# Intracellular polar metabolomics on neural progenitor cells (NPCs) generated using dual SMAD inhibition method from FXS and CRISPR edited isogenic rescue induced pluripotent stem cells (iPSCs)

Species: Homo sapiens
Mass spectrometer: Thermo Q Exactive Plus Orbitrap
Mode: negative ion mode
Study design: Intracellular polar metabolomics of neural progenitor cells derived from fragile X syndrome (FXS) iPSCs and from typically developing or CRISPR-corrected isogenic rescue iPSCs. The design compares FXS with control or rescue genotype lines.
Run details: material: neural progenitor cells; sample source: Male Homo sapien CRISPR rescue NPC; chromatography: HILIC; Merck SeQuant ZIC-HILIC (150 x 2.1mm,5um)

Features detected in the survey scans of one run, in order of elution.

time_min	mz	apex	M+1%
4.12	218.068	1.0e5	-
4.12	84.942	9.1e4	-
4.12	114.027	8.8e4	-
4.13	286.912	1.2e5	-
4.15	310.902	2.6e5	-
4.15	72.992	1.8e5	-
4.15	234.921	1.2e5	-
4.15	199.108	1.2e5	-
4.15	204.066	8.7e4	-
4.15	154.086	8.4e4	-
4.15	187.081	8.4e4	-
4.17	135.055	3.4e5	-
4.17	201.088	1.8e5	-
4.17	165.041	1.2e5	-
4.17	123.901	1.0e5	-
4.20	292.892	3.9e5	-
4.20	174.954	3.6e5	-
4.20	146.024	1.2e5	-
4.20	236.093	1.0e5	-
4.20	192.077	9.6e4	-
4.20	163.049	8.8e4	-
4.20	133.991	8.6e4	-
4.20	233.924	1.7e5	-
4.22	220.101	1.8e5	-
4.22	194.939	1.7e5	-
4.22	156.066	1.2e5	-
4.22	140.071	1.1e5	-
4.22	143.070	1.0e5	-
4.24	76.003	3.5e5	-
4.24	134.041	3.0e5	-
4.24	134.051	3.0e5	-
4.24	113.034	2.3e5	-
4.24	137.046	1.6e5	-
4.24	94.040	1.5e5	-
4.24	156.943	1.5e5	-
4.24	100.003	1.4e5	-
4.24	207.077	1.1e5	-
4.24	141.029	1.1e5	-
4.24	208.061	1.1e5	-
4.24	90.026	1.0e5	-
4.24	136.998	1.0e5	-
4.24	92.032	9.6e4	-
4.24	195.077	9.5e4	-
4.24	157.013	9.1e4	-
4.24	207.066	8.9e4	-
4.24	117.054	8.4e4	-
4.24	205.050	8.3e4	-
4.27	129.031	9.0e5	-
4.27	134.054	1.5e5	-
4.27	132.011	1.3e5	-
4.29	134.051	2.6e5	-
4.29	132.037	1.3e5	-
4.31	125.071	1.1e5	-
4.31	249.055	1.1e5	-
4.34	118.021	9.5e4	-
4.34	103.998	9.2e4	-
4.34	169.061	9.2e4	-
4.34	215.068	8.5e4	-
4.36	115.014	1.9e5	-
4.36	212.057	1.4e5	-
4.36	123.030	1.2e5	-
4.36	149.054	1.1e5	-
4.36	115.029	9.7e4	-
4.36	177.066	9.4e4	-
4.39	80.964	7.9e5	-
4.39	150.030	3.2e5	-
4.39	120.019	3.1e5	-
4.39	98.035	2.0e5	-
4.39	110.043	1.8e5	-
4.39	97.003	1.6e5	-
4.39	140.045	1.6e5	-
4.39	115.050	1.5e5	-
4.39	84.019	1.4e5	-
4.39	218.082	1.4e5	-
4.39	155.045	1.1e5	-
4.39	180.077	1.0e5	-
4.39	158.054	9.8e4	-
4.39	100.984	9.3e4	-
4.39	111.044	8.7e4	-
4.41	218.088	1.9e5	-
4.41	321.081	1.0e5	-
4.41	240.085	3.7e5	-
4.43	218.113	4.0e5	-
4.43	134.041	3.1e5	-
4.43	218.112	3.0e5	-
4.43	218.206	1.2e5	-
4.43	116.070	1.2e5	-
4.43	262.067	1.1e5	-
4.43	460.200	9.7e4	-
4.43	154.061	9.4e4	-
4.44	445.200	1.1e5	23
4.46	218.094	4.9e5	-
4.46	218.092	4.6e5	-
4.46	135.055	3.3e5	-
4.46	456.235	8.8e4	20
4.48	459.197	4.8e5	-
4.48	199.073	2.4e5	-
4.48	147.030	2.3e5	-
4.48	155.035	2.0e5	-
4.48	281.099	1.9e5	-
